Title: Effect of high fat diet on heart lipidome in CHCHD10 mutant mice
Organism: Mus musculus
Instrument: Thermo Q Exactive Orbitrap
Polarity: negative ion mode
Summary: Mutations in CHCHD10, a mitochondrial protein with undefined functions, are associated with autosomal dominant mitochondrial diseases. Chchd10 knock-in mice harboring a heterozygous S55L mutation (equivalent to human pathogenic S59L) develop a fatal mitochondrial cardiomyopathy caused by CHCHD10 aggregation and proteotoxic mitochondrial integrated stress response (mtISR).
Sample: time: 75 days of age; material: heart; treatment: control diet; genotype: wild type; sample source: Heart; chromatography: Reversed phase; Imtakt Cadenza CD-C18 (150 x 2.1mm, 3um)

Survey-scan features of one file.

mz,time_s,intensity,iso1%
550.3521,404,5.7e4,41
526.3521,405,3.2e5,29
594.3402,405,4.2e4,25
554.3472,406,5.1e5,30
621.3355,406,4.0e5,50
918.9914,412,4.3e4,-
511.3048,414,3.3e5,26
504.2718,414,2.7e5,25
552.3682,414,1.3e5,33
521.2620,414,1.1e5,36
572.2592,414,9.0e4,26
694.4314,414,7.3e4,-
534.2620,414,4.2e4,-
283.2648,420,4.5e4,-
466.2947,422,1.0e5,21
530.2873,424,1.1e5,32
547.2784,424,5.4e4,27
438.3007,424,4.7e4,-
437.2579,428,7.3e4,26
636.3511,430,2.5e5,35
585.3532,430,1.3e5,30
271.2284,430,6.2e4,21
558.3344,430,6.2e4,32
636.3895,430,5.5e4,39
704.3386,431,8.5e4,38
508.3415,431,5.5e4,28
620.3353,431,4.6e4,-
653.3425,431,4.4e4,37
550.3180,432,5.7e4,31
437.2685,436,5.7e4,29
626.3492,438,1.6e5,37
371.2921,438,6.8e4,20
388.2826,438,4.9e4,27
580.3267,443,5.1e4,35
652.3841,444,5.8e4,-
694.3078,446,1.3e5,-
594.3418,446,1.0e5,-
670.3305,446,8.8e4,-
576.3323,446,8.6e4,-
669.3148,446,7.4e4,-
666.3993,446,7.0e4,-
736.2773,446,6.8e4,-
705.3109,446,6.7e4,-
722.3316,446,6.0e4,-
762.2967,446,5.5e4,-
851.2832,446,4.7e4,-
647.3721,446,4.2e4,-
378.1534,446,4.1e4,-
653.3416,447,5.3e5,-
688.3206,447,2.5e5,36
297.2434,447,2.3e5,10
834.2957,447,1.2e5,-
788.2985,447,1.2e5,-
1245.6916,447,9.7e4,-
782.2799,447,9.1e4,-
643.3119,447,8.9e4,-
1289.6701,447,8.7e4,36
755.2973,447,8.1e4,-
715.3099,447,7.9e4,-
1166.6707,447,7.3e4,-
690.0051,447,6.8e4,-
688.2910,447,5.2e4,-
549.3128,447,4.8e4,-
652.3236,448,5.4e5,-
1108.7162,448,4.7e5,56
626.3206,448,3.5e5,38
1227.7002,448,3.2e5,88
772.3240,448,3.1e5,31
720.3111,448,2.6e5,-
1081.6968,448,2.4e5,55
766.3077,448,2.3e5,37
1176.7003,448,2.1e5,76
1143.6960,448,2.1e5,48
1211.6863,448,1.4e5,-
1149.6847,448,1.4e5,62
1295.6884,448,1.2e5,57
1175.6864,448,1.1e5,-
709.4408,448,1.1e5,-
738.2752,448,8.2e4,-
1003.6734,448,8.1e4,-
1239.6599,448,7.9e4,-
612.3883,448,7.7e4,-
869.4196,448,7.7e4,-
834.5317,448,6.7e4,-
1312.6727,448,6.1e4,-
1190.6436,448,6.1e4,117
727.3371,448,4.5e4,-
231.9315,449,3.0e5,-
716.2923,449,2.5e5,37
713.2845,449,1.9e5,67
235.9260,449,1.0e5,-
1221.6820,449,8.2e4,118
1243.6714,449,7.9e4,-
236.1050,449,7.7e4,-
568.0067,449,7.3e4,-
667.4028,449,5.6e4,-
309.1709,449,5.2e4,-
1193.6914,449,4.8e4,-
480.3096,450,5.7e5,26
698.3201,450,4.7e5,34
654.3443,450,1.8e5,20
1244.6870,450,1.4e5,-
682.3415,450,1.2e5,-
756.3077,450,1.1e5,-
669.4103,450,8.4e4,-
711.2966,450,7.0e4,-
221.1544,450,6.2e4,-
777.2769,450,6.0e4,-
283.2639,450,5.9e4,-
750.3290,450,5.1e4,-
721.3287,451,2.4e5,-
271.2279,451,1.6e5,27
781.2737,451,1.1e5,-
696.3057,451,6.7e4,-
856.2851,451,5.2e4,-
656.3772,451,5.1e4,-
695.9948,451,4.8e4,-
548.2973,451,4.4e4,-
789.3139,453,9.2e4,35
840.3125,453,8.5e4,-
850.2676,453,5.0e4,-
857.2997,453,4.9e4,-
611.3679,453,4.2e4,-
594.3780,454,2.1e5,35
737.3026,454,6.6e4,71
783.2975,454,5.0e4,-
849.2607,454,4.3e4,-
835.3008,454,4.2e4,-
564.3315,456,5.4e4,33
603.1145,457,2.0e5,41
513.0640,457,1.9e5,30
593.0855,457,1.6e5,36
671.1017,457,9.1e4,49
329.0472,457,4.7e4,-
450.2997,458,5.4e4,17
387.0353,458,4.3e4,13
578.3469,463,5.0e4,37
602.3494,463,4.2e4,34
984.1526,466,6.7e4,33
616.2849,467,5.6e5,28
983.6091,467,3.4e5,50
578.2874,467,2.1e5,25
564.2710,467,1.8e5,-
600.2695,467,1.6e5,27
633.2768,467,1.5e5,26
1003.6741,467,8.5e4,49
752.2598,467,7.8e4,38
701.2626,467,7.5e4,30
580.2347,467,7.3e4,33
1068.5851,467,7.0e4,57
650.2663,467,6.7e4,26
625.2319,467,6.2e4,50
283.2639,467,6.1e4,-
674.2432,467,6.0e4,-
623.2467,467,5.6e4,18
685.2459,467,5.4e4,-
1081.5851,467,4.7e4,54
961.6273,468,4.0e5,52
610.2678,468,2.2e5,28
538.2684,468,2.1e5,26
684.2727,468,1.8e5,30
678.2557,468,1.3e5,32
632.2589,468,1.2e5,-
1051.5968,468,8.3e4,52
581.2613,468,8.1e4,30
606.2564,468,8.1e4,29
700.2465,468,6.9e4,-
746.2433,468,6.9e4,35
621.2382,468,6.8e4,38
668.2561,468,6.0e4,33
628.2405,468,4.6e4,40
506.3256,472,9.2e4,26
562.1946,473,6.1e4,28
453.2503,474,4.4e4,24
514.1671,475,4.4e4,40
582.3786,477,5.2e4,36
475.1636,477,4.3e4,31
623.3515,483,4.8e5,36
649.3674,485,8.4e4,44
691.3393,485,6.0e4,27
313.2392,494,4.7e4,20
582.3790,496,1.7e5,32
554.3838,498,8.2e4,34
946.3515,502,3.0e5,61
929.3615,502,1.2e5,61
451.1645,502,7.6e4,33
919.3327,502,5.7e4,64
303.2335,504,4.7e5,21
825.1099,504,7.4e4,48
842.0994,504,6.0e4,46
490.1673,504,5.4e4,34
579.3493,505,9.8e4,43
477.3053,507,5.1e4,27
532.3031,509,1.7e5,28
549.2937,510,7.9e4,25
600.2910,510,6.7e4,31
485.0698,516,7.4e4,26
776.1279,517,1.1e5,48
713.1322,517,5.5e4,48
494.3264,517,4.4e4,27
